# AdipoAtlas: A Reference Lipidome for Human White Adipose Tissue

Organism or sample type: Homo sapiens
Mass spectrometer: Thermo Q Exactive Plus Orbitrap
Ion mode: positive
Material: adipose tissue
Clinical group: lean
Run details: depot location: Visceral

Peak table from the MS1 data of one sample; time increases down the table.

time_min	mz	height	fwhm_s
19.66	341.296	6.4e5	9
19.66	599.501	7.4e5	10
19.67	118.065	2.2e6	16
19.67	160.023	8.3e5	44
19.67	825.684	6.2e5	10
19.70	144.982	5.9e6	10
19.70	786.601	3.9e6	2
19.70	630.618	1.2e6	9
19.70	734.569	1.1e6	2
19.70	663.453	7.8e5	3
19.70	429.373	6.5e5	3
19.71	146.980	2.9e6	2
19.71	592.499	2.4e6	15
19.71	761.653	2.0e6	12
19.71	508.509	8.2e5	9
19.71	607.470	6.2e5	11
19.72	149.023	2.5e6	5
19.72	214.085	1.4e6	10
19.73	141.000	5.2e6	17
19.73	164.013	9.2e5	37
19.75	600.569	4.5e6	8
19.75	664.588	2.0e6	10
19.75	103.956	1.1e6	39
19.76	670.546	8.3e5	12
19.79	669.543	1.9e6	11
19.80	214.085	1.3e6	9
19.81	146.980	3.2e6	8
19.82	795.635	2.2e6	15
19.83	962.721	1.0e6	11
19.84	774.627	7.2e5	10
19.85	149.023	2.4e6	24
19.86	118.065	2.0e6	11
19.86	114.092	1.7e6	12
19.86	752.556	8.6e5	10
19.87	730.574	4.0e6	10
19.87	972.734	1.2e6	10
19.87	802.632	1.0e6	17
19.88	821.650	2.2e6	16
19.88	994.716	1.9e6	9
19.89	772.621	6.2e6	18
19.92	226.951	1.4e6	22
19.92	850.668	9.1e5	20
19.92	626.572	9.1e5	11
19.92	631.527	1.5e6	9
19.92	605.512	9.4e5	12
19.93	628.603	9.7e5	9
19.94	668.595	4.9e6	8
19.94	646.613	3.2e6	10
19.94	146.980	3.2e6	8
19.94	159.011	2.3e6	27
19.94	684.569	6.3e5	7
19.96	794.603	9.9e5	17
19.97	746.606	1.2e6	18
19.98	118.065	2.0e6	8
19.98	214.095	1.6e6	18
20.00	184.073	1.8e6	4
20.01	616.564	8.7e5	10
20.01	800.652	7.4e5	34
20.03	214.084	1.7e6	27
20.04	184.073	2.0e6	2
20.04	214.095	1.4e6	9
20.04	160.023	8.0e5	12
20.05	824.652	1.3e6	16
20.05	125.986	1.1e6	62
20.05	774.637	4.7e6	15
20.05	851.640	1.4e6	19
20.05	838.676	6.9e5	15
20.06	594.582	1.4e6	10
20.09	426.319	7.4e5	15
20.10	199.189	1.7e6	5
20.11	144.982	5.5e6	3
20.11	748.621	3.4e6	20
20.11	836.167	1.4e6	12
20.13	146.980	2.9e6	5
20.13	118.065	1.9e6	4
20.14	903.653	2.5e6	18
20.14	920.710	1.5e6	9
20.14	602.587	6.8e5	9
20.15	970.725	3.2e6	8
20.15	184.073	2.4e6	7
20.15	620.597	1.9e6	9
20.15	749.624	1.6e6	19
20.15	826.669	8.2e5	19
20.15	810.681	6.6e5	7
20.16	642.579	1.1e6	8
20.17	118.065	2.0e6	7
20.17	212.074	2.3e6	145
20.17	214.095	1.5e6	6
20.19	832.663	9.2e5	8
20.19	766.655	6.7e5	15
20.20	144.982	5.8e6	8
20.21	159.011	2.4e6	10
20.21	214.085	1.4e6	10
20.21	103.956	9.1e5	14
20.22	141.000	4.8e6	9
20.23	146.980	2.8e6	12
20.24	149.023	2.4e6	6
20.25	214.095	1.4e6	6
20.26	592.603	1.0e6	9
20.28	199.189	1.9e6	8
20.28	114.092	1.6e6	8
20.29	184.073	3.3e6	3
20.29	822.658	1.0e6	13
20.30	144.982	5.9e6	10
20.30	141.000	4.5e6	3
20.30	118.065	2.1e6	3
20.32	184.073	3.5e6	7
20.32	816.647	2.8e6	19
20.32	811.657	2.5e6	18
20.32	149.023	2.2e6	4
20.32	825.624	1.3e6	17
20.32	121.123	1.0e6	108
20.33	810.152	1.2e6	12
20.36	946.725	2.8e6	9
20.37	118.065	2.0e6	6
20.37	214.095	1.3e6	11
20.38	877.638	2.6e6	19
20.38	827.699	2.4e6	15
20.38	947.729	1.7e6	8
20.38	784.666	8.9e5	9
20.38	508.545	7.6e5	10
20.38	807.651	6.5e5	11
20.38	826.627	6.2e5	16
20.41	806.648	1.1e6	9
20.43	141.000	5.1e6	6
20.43	214.084	1.6e6	16
20.43	159.030	1.1e6	18
20.44	160.023	8.3e5	14
20.45	118.065	2.1e6	10
20.46	149.023	2.5e6	9
20.46	114.092	1.5e6	7
20.46	219.174	1.5e6	106
20.46	125.986	1.2e6	5
20.49	790.632	1.3e6	16
20.49	164.013	1.1e6	65
20.50	144.982	6.2e6	9
20.52	596.561	9.3e5	9
20.54	149.023	2.5e6	6
20.55	816.704	1.6e6	14
20.55	114.092	1.5e6	4
20.55	601.517	1.3e6	10
20.56	158.154	9.6e5	95
20.56	102.092	3.5e6	15
20.56	786.600	1.5e6	2
20.57	214.085	1.4e6	11
20.58	214.095	1.8e6	16
20.60	654.616	5.7e6	9
20.60	964.736	1.0e6	8
20.60	631.566	7.5e5	9
20.60	838.686	6.5e5	11
20.61	667.606	9.6e5	11
20.62	146.980	3.1e6	19
20.62	671.558	3.0e6	10
20.62	149.023	2.4e6	2
20.63	144.982	6.2e6	4
20.63	214.085	1.3e6	3
20.64	666.603	2.1e6	12
20.64	670.590	7.1e5	10
20.65	603.532	7.3e5	12
20.66	149.023	2.5e6	4
20.66	118.065	1.9e6	5
20.66	214.085	1.6e6	12
20.66	125.986	1.2e6	21
20.67	141.000	5.0e6	14
20.68	159.011	2.5e6	24
20.68	199.189	1.7e6	14
20.68	656.595	1.3e6	9
20.68	634.613	1.2e6	10
20.69	605.550	4.9e6	9
20.69	647.549	1.2e6	10
20.73	661.517	2.0e6	11
20.73	118.065	1.9e6	4
20.74	226.951	2.1e6	20
20.74	214.084	1.6e6	10
20.74	341.305	9.6e5	10
20.75	141.000	5.3e6	8
20.75	149.023	2.7e6	7
20.75	103.956	1.1e6	25
20.75	619.527	3.2e6	10
20.75	614.572	2.0e6	10
20.75	579.535	1.8e6	10
20.75	158.154	8.8e5	6
20.75	339.289	8.4e5	22
20.75	580.603	6.3e5	9
20.76	118.065	1.9e6	2
20.79	159.011	2.5e6	16
20.79	114.092	1.6e6	15
20.81	149.023	2.5e6	7
20.81	628.600	6.0e6	10
20.81	644.574	7.6e5	10
20.82	789.685	2.0e6	12
20.85	199.189	1.7e6	3
20.86	141.000	5.8e6	7
20.86	118.065	2.1e6	7
20.86	160.023	8.6e5	41
20.87	125.986	1.1e6	7
20.87	415.393	6.4e5	10
20.88	811.667	6.5e5	15
20.88	114.092	1.5e6	5
20.89	102.092	3.8e6	5
20.89	630.618	1.6e6	8
20.90	823.666	6.2e6	12
20.90	648.629	4.0e6	9
20.90	820.663	9.2e5	8
20.90	686.585	8.9e5	9
20.91	892.657	6.4e5	15
20.92	159.030	1.1e6	14
20.96	149.023	2.7e6	7
20.96	214.084	2.0e6	8
20.96	223.096	1.4e6	169
20.96	891.653	1.1e6	16
20.96	103.956	1.1e6	46
20.96	540.293	6.3e5	15
20.97	141.000	5.0e6	4
21.00	159.011	2.6e6	5
21.00	118.065	2.0e6	4
21.00	114.092	1.5e6	3
21.01	141.000	5.4e6	4
21.05	214.085	1.8e6	14
21.05	114.092	1.6e6	7
21.06	214.095	1.6e6	8
21.07	149.023	2.7e6	4
21.07	996.732	7.3e5	9
21.08	682.598	8.1e5	9
21.08	878.699	6.7e5	25
21.08	660.569	6.5e5	10
21.10	118.065	2.0e6	12
21.12	644.595	5.0e6	10
21.12	146.980	3.1e6	21
21.12	622.613	2.9e6	9
21.12	948.741	6.6e5	9
21.13	604.603	1.1e6	8
21.13	141.000	5.3e6	8
21.15	102.092	3.6e6	20
21.16	199.189	1.9e6	25
21.17	214.095	1.5e6	12
21.17	649.632	1.2e6	11
21.18	164.013	1.1e6	35
21.18	630.618	8.5e5	10
21.20	146.980	3.1e6	8
21.20	214.084	2.1e6	19
21.20	160.023	7.7e5	8
21.21	214.085	1.9e6	14
21.23	121.123	1.2e6	28
21.24	226.951	2.7e6	37
21.25	149.023	2.8e6	12
21.26	841.715	1.1e6	17
21.27	114.092	1.6e6	12
21.28	621.637	1.7e6	9
21.28	223.096	1.4e6	21
21.31	620.634	4.3e6	9
21.31	642.616	2.3e6	8
21.31	842.719	6.3e5	14
21.32	854.700	7.7e5	19
21.33	141.000	5.2e6	5
21.33	118.065	2.0e6	10
21.33	160.023	7.3e5	4
21.34	149.023	2.8e6	10
21.37	834.679	1.6e6	9
21.39	141.000	5.4e6	8
21.40	214.095	1.4e6	17
21.40	160.023	8.2e5	12
21.42	118.065	1.9e6	4
21.42	199.189	1.8e6	3
21.43	144.982	6.1e6	4
21.43	905.669	2.6e6	14
21.43	114.092	1.6e6	10
21.43	184.073	9.0e5	9
21.43	838.183	7.9e5	8
21.43	853.656	7.4e5	12
21.44	146.980	2.9e6	17
21.47	118.065	2.0e6	9
21.48	149.023	2.6e6	4
21.48	164.013	9.6e5	8
21.54	114.092	1.6e6	4
21.56	214.095	1.4e6	4
21.56	636.629	1.3e6	8
21.58	214.084	2.0e6	12
21.58	214.085	1.8e6	13
21.58	199.189	1.7e6	11
21.59	160.023	7.5e5	5
21.60	658.611	2.2e6	10
21.62	214.095	1.6e6	7
21.68	102.092	3.2e6	4
21.68	673.574	1.2e6	9
21.69	223.096	1.6e6	19
21.70	199.189	1.9e6	9
21.71	159.030	1.1e6	13
21.71	118.065	1.9e6	5
21.73	214.095	1.7e6	8
21.74	656.631	3.0e6	10
21.75	634.650	5.4e6	10
21.76	226.951	3.2e6	23
21.76	647.558	8.2e5	11
21.77	141.000	5.6e6	4
21.77	118.065	1.9e6	3
21.77	214.085	1.7e6	7
21.77	223.096	1.6e6	18
21.78	159.011	2.6e6	50
21.79	125.986	1.2e6	31
21.80	741.600	6.7e5	16
21.81	186.044	1.1e6	245
21.81	164.013	1.0e6	58
21.82	114.092	1.6e6	7
21.83	171.149	8.2e5	87
21.84	141.000	5.4e6	4
21.85	149.023	3.0e6	25
21.85	118.065	2.0e6	6
21.85	114.092	1.8e6	9
21.89	226.951	3.4e6	9
21.89	146.980	2.7e6	6
21.89	199.189	1.8e6	12
21.92	158.964	8.9e5	66
21.92	895.736	8.8e5	23
21.93	144.982	5.9e6	4
21.93	102.092	3.4e6	5
21.93	829.715	8.3e5	30
21.95	141.000	5.5e6	6
21.98	403.357	2.4e6	11
21.98	827.688	1.4e6	11
21.99	146.980	2.7e6	35
21.99	212.074	2.5e6	107
21.99	632.634	7.6e5	10
22.00	650.644	2.2e6	9
22.01	141.000	5.8e6	4
22.01	144.982	5.6e6	10
22.01	672.626	3.8e6	11
22.01	114.092	1.8e6	13
22.01	125.986	1.1e6	67
22.01	404.360	7.1e5	11
22.02	102.092	2.6e6	4
22.02	158.154	8.9e5	6
22.03	145.017	8.8e5	270
22.03	673.630	1.8e6	10
22.04	223.096	1.5e6	3
22.05	149.023	3.1e6	6
22.07	159.011	2.7e6	2
22.07	699.595	1.4e6	9
22.07	721.577	1.3e6	9
22.09	141.000	5.2e6	5
22.11	159.011	2.8e6	4
22.12	102.092	2.3e6	6
22.14	223.096	1.6e6	7
22.15	118.065	1.9e6	8
22.15	288.922	1.1e6	104
22.16	220.935	6.9e5	119
22.17	141.000	5.1e6	3
22.20	226.951	3.9e6	22
22.20	214.084	1.9e6	23
22.21	223.096	1.7e6	2
22.22	102.092	4.3e6	5
22.22	159.011	2.9e6	7
22.22	103.956	8.6e5	25
22.23	144.982	5.6e6	5
22.23	114.092	1.7e6	4
22.25	214.095	1.5e6	3
22.26	144.982	5.3e6	5
22.27	871.736	7.3e5	16
22.28	118.065	1.7e6	4
22.28	897.751	1.1e6	13
22.29	223.096	1.7e6	8
22.29	160.023	8.1e5	2
22.30	102.092	2.8e6	7
22.30	114.092	1.6e6	2
22.30	898.755	8.2e5	13
22.31	214.095	1.7e6	5
22.33	158.964	9.5e5	29
22.34	976.778	7.2e5	11
22.36	226.951	3.7e6	3
22.37	144.982	5.1e6	7
22.37	102.092	2.8e6	3
22.39	141.000	5.7e6	2
22.40	149.023	3.1e6	14
22.40	214.095	1.6e6	7
22.41	702.616	9.1e5	8
22.41	664.660	4.7e6	8
22.41	102.092	4.1e6	8
22.41	738.660	2.2e6	8
22.41	646.649	1.9e6	6
22.41	114.092	1.8e6	13
22.42	743.616	1.8e6	9
22.42	712.645	1.4e6	8
22.42	717.600	9.4e5	8
22.43	158.154	1.0e6	219
22.44	223.096	1.8e6	21
22.45	149.023	2.9e6	10
22.46	141.000	5.7e6	12
22.46	144.982	4.8e6	6
22.46	160.023	9.4e5	22
22.47	199.189	1.9e6	49
22.47	159.011	2.9e6	14
22.49	769.631	2.4e6	10
22.49	764.676	2.3e6	13
22.49	795.647	1.7e6	17
22.50	811.621	6.3e5	10
22.51	790.691	1.6e6	18
22.51	785.605	8.0e5	12
22.52	146.980	2.2e6	5
22.53	226.951	4.0e6	15
22.54	118.065	1.8e6	6
